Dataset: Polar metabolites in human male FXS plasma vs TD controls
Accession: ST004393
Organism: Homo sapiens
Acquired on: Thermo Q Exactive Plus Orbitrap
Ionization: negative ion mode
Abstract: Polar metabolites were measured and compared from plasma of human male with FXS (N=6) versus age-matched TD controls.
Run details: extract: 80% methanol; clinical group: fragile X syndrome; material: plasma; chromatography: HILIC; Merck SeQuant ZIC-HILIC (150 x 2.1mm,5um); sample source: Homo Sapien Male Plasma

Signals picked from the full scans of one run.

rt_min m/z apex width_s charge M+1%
1.87 282.722 1.1e5 6 - -
1.87 386.987 9.2e4 6 - -
1.87 561.417 6.8e4 9 - -
1.89 538.420 6.6e5 11 - -
1.89 503.412 6.5e5 9 1 34
1.89 246.191 6.5e5 9 2 34
1.89 845.576 5.6e5 17 - -
1.89 596.499 5.3e5 13 1 24
1.89 267.197 5.3e5 10 2 29
1.89 233.685 5.0e5 7 - -
1.89 437.055 4.6e5 8 1 22
1.89 511.401 3.7e5 10 - -
1.89 866.557 3.5e5 13 - -
1.89 305.249 3.2e5 7 - -
1.89 502.399 3.1e5 10 - -
1.89 327.233 3.0e5 7 1 34
1.89 254.189 3.0e5 9 - -
1.89 453.359 2.4e5 12 - -
1.89 699.496 2.3e5 6 - -
1.89 223.028 2.1e5 16 - -
1.89 571.437 2.0e5 14 - -
1.89 279.614 1.9e5 9 - -
1.89 459.349 1.8e5 13 - -
1.89 437.364 1.6e5 14 - -
1.89 135.044 1.4e5 6 - -
1.89 230.178 1.4e5 6 - -
1.89 404.067 1.2e5 9 - -
1.89 409.333 1.2e5 10 - -
1.90 231.168 6.5e5 10 2 34
1.90 299.259 6.2e5 10 - -
1.90 443.317 5.8e5 10 1 28
1.90 360.078 5.1e5 9 1 21
1.90 419.317 4.0e5 11 1 45
1.90 361.166 3.9e5 8 - -
1.90 589.448 3.8e5 17 1 50
1.90 399.222 3.5e5 10 1 32
1.90 277.145 3.2e5 8 - -
1.90 499.380 3.1e5 10 1 35
1.90 447.135 3.0e5 10 - -
1.90 241.181 2.9e5 13 - -
1.90 471.348 2.7e5 12 - -
1.90 578.488 2.6e5 13 - -
1.90 298.247 2.6e5 10 - -
1.90 435.348 2.5e5 13 - -
1.90 490.363 2.5e5 15 - -
1.90 476.383 2.4e5 13 - -
1.90 245.685 2.2e5 9 - -
1.90 530.431 2.2e5 9 - -
1.90 550.457 2.2e5 11 - -
1.90 230.160 2.1e5 10 - -
1.90 224.679 1.8e5 11 - -
1.90 546.425 1.7e5 9 - -
1.90 439.379 1.5e5 10 - -
1.90 607.459 1.4e5 16 - -
1.90 478.399 1.4e5 11 - -
1.90 568.467 1.3e5 11 - -
1.90 479.411 1.3e5 10 - -
1.90 506.430 1.0e5 11 - -
1.90 312.255 7.2e4 6 - -
1.90 342.265 7.0e4 7 - -
1.91 870.588 6.2e5 16 - -
1.91 697.482 5.2e5 14 1 51
1.91 421.333 4.9e5 11 1 27
1.91 244.176 4.8e5 11 2 36
1.91 269.131 4.0e5 8 - -
1.91 868.573 3.9e5 16 1 55
1.91 266.189 3.6e5 5 - -
1.91 235.170 3.3e5 7 - -
1.91 533.386 3.3e5 13 - -
1.91 695.467 2.8e5 18 1 66
1.91 335.187 2.2e5 13 - -
1.91 722.515 2.2e5 7 - -
1.91 123.044 1.5e5 16 - -
1.91 282.281 1.4e5 7 - -
1.91 256.230 1.1e5 4 - -
1.91 275.195 1.1e5 9 - -
1.91 509.290 9.7e4 7 - -
1.91 286.215 8.9e4 7 - -
1.91 569.479 8.9e4 6 - -
1.92 535.401 6.0e5 12 1 34
1.92 267.233 5.7e5 10 - -
1.92 509.385 4.8e5 11 1 29
1.92 431.317 4.6e5 10 1 27
1.92 221.154 4.1e5 14 - -
1.92 515.375 3.8e5 11 1 48
1.92 507.370 3.3e5 17 - -
1.92 433.333 2.8e5 14 - -
1.92 249.078 2.8e5 7 - -
1.92 232.677 2.1e5 11 - -
1.92 551.396 2.0e5 11 - -
1.92 449.328 1.9e5 14 - -
1.92 497.168 1.6e5 7 - -
1.92 563.432 1.6e5 16 - -
1.92 609.474 1.4e5 17 - -
1.92 487.344 1.3e5 13 - -
1.92 512.404 1.3e5 13 - -
1.92 485.386 1.2e5 13 - -
1.92 553.411 1.1e5 13 - -
1.92 407.317 8.9e4 13 - -
1.92 479.375 7.9e4 11 - -
1.94 489.359 7.3e5 11 - -
1.94 225.186 4.8e5 10 - -
1.94 229.054 4.5e5 7 - -
1.94 218.160 3.5e5 10 - -
1.94 210.162 3.2e5 13 - -
1.94 222.938 2.9e5 6 - -
1.94 417.302 2.9e5 10 - -
1.94 211.170 2.8e5 14 - -
1.94 257.183 2.7e5 9 - -
1.94 451.344 2.6e5 11 1 36
1.94 209.154 2.5e5 7 - -
1.94 219.168 2.4e5 13 - -
1.94 828.577 2.0e5 9 - -
1.94 266.889 1.6e5 6 - -
1.94 362.075 1.4e5 12 - -
1.94 241.574 1.4e5 5 - -
1.94 237.150 1.4e5 9 - -
1.94 475.343 1.0e5 7 - -
1.94 310.839 9.7e4 9 - -
1.94 285.207 8.2e4 16 - -
1.94 437.328 6.3e5 11 - -
1.94 481.354 5.2e5 14 - -
1.94 461.328 4.5e5 14 1 43
1.94 440.347 1.7e5 13 - -
1.94 457.354 1.6e5 10 - -
1.94 515.266 1.4e5 10 - -
1.94 534.389 1.2e5 13 - -
1.94 529.245 1.2e5 11 - -
1.94 239.202 1.1e5 9 - -
1.94 531.370 1.1e5 13 - -
1.94 294.180 6.5e4 13 - -
1.96 205.159 5.0e5 16 - -
1.96 195.138 3.2e5 14 - -
1.96 220.941 3.1e5 7 - -
1.96 177.055 2.8e5 9 - -
1.96 748.530 2.1e5 11 - -
1.96 264.891 1.3e5 5 - -
1.96 395.317 9.5e4 9 - -
1.97 391.286 6.8e5 12 1 29
1.97 483.370 4.5e5 14 1 29
1.97 239.085 4.3e5 10 - -
1.97 672.470 3.8e5 16 1 49
1.97 280.623 3.2e5 8 - -
1.97 389.270 2.8e5 11 1 26
1.97 583.257 2.3e5 13 - -
1.97 239.075 2.0e5 10 - -
1.97 409.296 1.5e5 13 - -
1.97 433.296 1.3e5 13 - -
1.97 411.185 1.3e5 9 - -
1.97 467.339 1.2e5 11 - -
1.97 441.359 1.2e5 7 - -
1.97 447.313 1.1e5 14 - -
1.97 508.373 1.1e5 11 - -
1.97 480.341 1.1e5 13 - -
1.97 436.316 1.0e5 10 - -
1.97 459.312 8.9e4 14 - -
1.97 549.381 7.8e4 9 - -
1.99 413.201 6.4e5 9 1 27
1.99 173.046 4.9e5 16 - -
1.99 383.154 4.7e5 10 1 21
1.99 439.344 4.3e5 14 - -
1.99 241.072 3.9e5 11 - -
1.99 821.575 3.3e5 18 - -
1.99 239.165 2.5e5 13 - -
1.99 742.540 2.3e5 13 - -
1.99 352.086 2.1e5 8 - -
1.99 243.100 1.8e5 16 - -
1.99 816.542 1.8e5 11 - -
1.99 230.068 1.2e5 7 - -
1.99 232.084 1.0e5 5 - -
1.99 187.098 9.7e4 6 - -
1.99 253.084 9.6e4 9 - -
1.99 365.270 5.9e5 10 1 24
1.99 505.354 2.1e5 13 - -
1.99 393.302 1.6e5 11 - -
1.99 510.254 1.5e5 11 - -
1.99 415.216 1.4e5 11 - -
1.99 367.286 1.1e5 14 - -
1.99 425.328 1.1e5 10 - -
1.99 405.301 9.3e4 16 - -
1.99 411.312 8.6e4 10 - -
1.99 455.339 8.6e4 18 - -
1.99 401.088 7.4e4 6 - -
2.01 269.140 4.9e5 7 - -
2.01 182.131 4.2e5 13 - -
2.01 210.078 3.8e5 14 - -
2.01 240.173 3.1e5 14 - -
2.01 415.322 3.0e5 10 1 32
2.01 243.033 2.9e5 8 - -
2.01 197.154 2.0e5 10 - -
2.01 185.154 1.8e5 10 - -
2.01 152.046 1.8e5 11 - -
2.01 315.254 1.8e5 17 - -
2.01 244.138 1.6e5 7 - -
2.01 319.265 1.5e5 10 - -
2.01 407.281 1.5e5 16 - -
2.01 129.031 1.4e5 14 - -
2.01 234.064 1.1e5 9 - -
2.01 435.312 2.9e5 14 - -
2.01 345.280 9.1e4 9 - -
2.01 397.224 7.3e4 9 - -
2.03 187.133 7.3e5 10 - -
2.03 108.019 4.0e5 14 - -
2.03 206.943 3.7e5 7 - -
2.03 183.067 3.1e5 16 - -
2.03 116.024 2.7e5 13 - -
2.03 133.059 2.2e5 16 - -
2.03 165.077 2.0e5 13 - -
2.03 151.050 2.0e5 11 - -
2.03 97.039 1.8e5 11 - -
2.03 158.071 1.8e5 13 - -
2.03 363.255 1.5e5 14 - -
2.03 112.050 1.5e5 16 - -
2.03 227.120 1.5e5 6 - -
2.03 256.101 1.2e5 6 - -
2.03 82.945 1.2e5 9 - -
2.03 148.062 1.1e5 7 - -
2.04 313.120 3.2e5 7 1 16
2.04 245.067 1.8e5 10 - -
2.04 482.357 1.6e5 17 - -
2.04 477.323 1.5e5 14 - -
2.04 405.265 9.2e4 12 - -
2.04 506.357 6.3e4 6 - -
2.06 204.946 6.2e5 7 - -
2.06 453.323 4.5e5 9 1 29
2.06 763.563 4.3e5 27 1 43
2.06 512.269 3.8e5 9 1 30
2.06 479.338 3.4e5 14 - -
2.06 183.138 3.2e5 10 - -
2.06 201.022 2.8e5 7 - -
2.06 193.123 2.7e5 10 - -
2.06 761.547 2.6e5 11 - -
2.06 209.154 2.2e5 10 - -
2.06 848.596 1.8e5 21 - -
2.06 211.134 1.6e5 7 - -
2.06 142.050 1.2e5 6 - -
2.06 614.456 2.2e5 16 1 43
2.06 588.440 1.0e5 14 - -
2.06 642.488 8.8e4 16 - -
2.06 400.249 8.7e4 9 - -
2.06 497.349 7.2e4 10 - -
2.06 417.156 6.9e4 9 - -
2.06 353.270 6.8e4 11 - -
2.08 169.123 6.3e5 11 - -
2.08 157.086 5.1e5 10 - -
2.08 429.301 3.5e5 10 1 23
2.08 616.472 3.1e5 20 - -
2.08 619.290 2.5e5 10 1 38
2.08 294.099 1.7e5 8 - -
2.08 226.157 1.6e5 17 - -
2.08 213.149 1.4e5 10 - -
2.08 735.531 1.2e5 10 - -
2.08 341.270 1.1e5 13 - -
2.08 136.039 9.2e4 7 - -
2.08 443.281 4.8e5 10 1 35
2.08 524.279 3.6e5 9 1 29
2.08 229.017 2.3e5 7 - -
2.08 507.224 2.3e5 10 - -
2.08 464.315 2.2e5 10 1 43
2.08 329.234 2.1e5 16 1 25
2.08 253.145 2.1e5 10 - -
2.08 526.295 2.0e5 10 1 40
2.08 339.254 1.4e5 16 - -
2.08 351.254 1.2e5 13 - -
2.08 521.347 7.0e4 17 - -
2.10 183.102 2.1e5 10 - -
2.10 337.239 1.1e5 23 - -
2.11 481.314 3.6e5 11 1 17
2.11 595.290 1.9e5 10 - -
2.11 628.326 1.9e5 14 1 40
2.11 436.283 1.6e5 10 - -
2.11 599.321 9.4e4 7 - -
2.11 597.306 9.1e4 7 - -
2.11 445.297 8.5e4 11 - -
2.11 631.345 7.5e4 10 - -
2.11 462.300 7.0e4 9 - -
2.13 165.040 6.6e5 10 - -
2.13 522.357 4.3e5 11 1 42
2.13 119.049 2.4e5 6 - -
2.13 432.311 1.7e5 10 1 31
2.13 606.343 6.3e5 10 1 38
2.13 568.363 3.4e5 12 1 36
2.13 542.327 2.2e5 11 - -
2.13 502.295 1.6e5 11 - -
2.13 566.347 1.3e5 11 - -
2.13 617.476 1.2e5 27 - -
2.13 503.302 1.2e5 14 - -
2.13 528.311 9.2e4 10 - -
2.13 325.239 8.9e4 14 - -
2.13 485.267 8.1e4 10 - -
2.13 481.236 7.3e4 13 - -
2.15 463.284 6.1e5 11 - -
2.15 78.958 5.9e5 6 - -
2.15 213.089 4.6e5 13 - -
2.15 461.268 4.5e5 11 - -
2.15 167.107 4.0e5 11 - -
2.15 146.035 3.9e5 14 - -
2.15 385.169 3.5e5 8 1 16
2.15 119.024 3.2e5 16 - -
2.15 203.093 2.8e5 13 - -
2.15 156.056 2.7e5 6 - -
2.15 520.342 2.6e5 11 - -
2.15 387.185 2.5e5 10 1 25
2.15 89.013 2.5e5 13 - -
2.15 191.093 2.4e5 6 - -
2.15 164.082 2.2e5 14 - -
2.15 217.017 1.9e5 10 - -
2.15 142.040 1.9e5 6 - -
2.15 149.096 1.9e5 9 - -
2.15 508.342 1.8e5 10 - -
2.15 630.342 1.7e5 13 - -
2.15 202.090 1.6e5 7 - -
2.15 496.282 1.5e5 13 - -
2.15 169.051 1.5e5 6 - -
2.15 240.089 1.4e5 6 - -
2.15 162.030 1.4e5 13 - -
2.15 506.326 1.2e5 11 - -
2.15 176.082 1.1e5 6 - -
2.15 269.116 9.1e4 6 - -
2.16 457.237 6.7e5 11 1 27
2.16 504.310 3.2e5 10 1 38
2.16 492.310 2.3e5 13 1 35
2.16 579.342 1.8e5 11 - -
2.16 483.252 1.8e5 13 1 45
2.16 571.346 1.3e5 13 - -
2.16 490.295 1.2e5 13 - -
2.16 494.267 1.1e5 11 - -
2.16 474.263 1.1e5 9 1 41
2.16 610.373 9.1e4 11 - -
2.16 222.113 8.9e4 6 - -
2.16 570.377 8.7e4 11 - -
2.16 583.372 8.4e4 9 - -
2.17 152.995 7.4e5 13 - -
2.17 225.060 4.7e5 12 2 21
2.17 133.040 3.8e5 14 - -
2.17 161.082 2.4e5 13 - -
2.17 419.257 2.0e5 22 - -
2.17 226.067 1.9e5 8 - -
2.17 139.050 1.9e5 13 - -
2.17 199.073 1.5e5 6 - -
2.17 108.044 9.2e4 6 - -
2.17 266.116 7.5e4 4 - -
2.17 543.330 7.0e4 9 - -
2.17 314.242 6.7e4 7 - -
2.18 460.259 7.1e5 11 - -
2.18 564.331 3.2e5 9 1 30
2.18 431.219 1.5e5 11 - -
2.18 462.274 1.5e5 13 - -
2.18 393.242 9.9e4 11 - -
2.18 602.310 9.6e4 11 - -
2.18 574.316 6.9e4 8 - -
2.20 540.332 6.9e5 10 1 26
2.20 79.956 6.5e5 4 - -
2.20 446.292 4.7e5 11 1 25
2.20 180.019 2.9e5 11 - -
2.20 163.076 2.3e5 23 - -
2.20 79.955 2.3e5 6 - -
2.20 555.342 2.3e5 8 - -
2.20 159.102 2.1e5 17 - -
2.20 423.252 1.8e5 12 1 28
2.20 100.003 1.0e5 6 - -
2.20 311.223 7.6e5 11 - -
2.20 464.278 6.2e5 10 1 27
2.20 570.342 5.3e5 10 - -
2.20 550.316 3.7e5 10 1 25
2.20 519.329 3.4e5 9 - -
2.20 488.279 3.2e5 10 1 27
2.20 578.311 2.2e5 12 1 36
2.20 492.250 2.2e5 11 1 22
2.20 587.308 8.9e4 8 - -
2.20 449.131 6.7e4 11 - -
2.22 155.107 7.2e5 11 - -
2.22 468.250 5.1e5 10 1 27
2.22 288.620 1.8e5 10 2 46
2.22 395.221 1.1e5 11 - -
2.22 671.059 1.1e5 7 - -
2.22 928.570 1.1e5 6 - -
2.22 485.041 7.2e4 13 - -
2.23 554.311 6.0e5 11 1 30
2.23 407.221 3.0e5 11 1 21
2.23 542.347 2.3e5 11 1 34
2.23 669.062 1.8e5 6 - -
2.23 682.340 1.7e5 7 1 27
2.23 395.257 1.3e5 11 - -
2.23 273.135 8.6e4 17 - -
2.23 568.327 8.3e4 11 - -
2.23 421.273 7.3e4 13 - -
2.23 455.219 7.3e4 13 - -
2.23 386.093 7.3e4 8 - -
2.25 120.065 5.1e5 255 - -
2.25 78.958 4.5e5 7 - -
2.25 79.955 3.4e5 7 - -
2.25 312.226 1.7e5 10 - -
2.25 229.108 1.3e5 10 - -
2.25 299.186 9.9e4 7 - -
2.25 347.082 9.9e4 4 - -
2.25 283.273 8.4e4 6 - -
2.25 465.250 3.2e5 10 1 27
2.25 542.310 2.0e5 11 1 39
2.25 556.362 1.2e5 8 - -
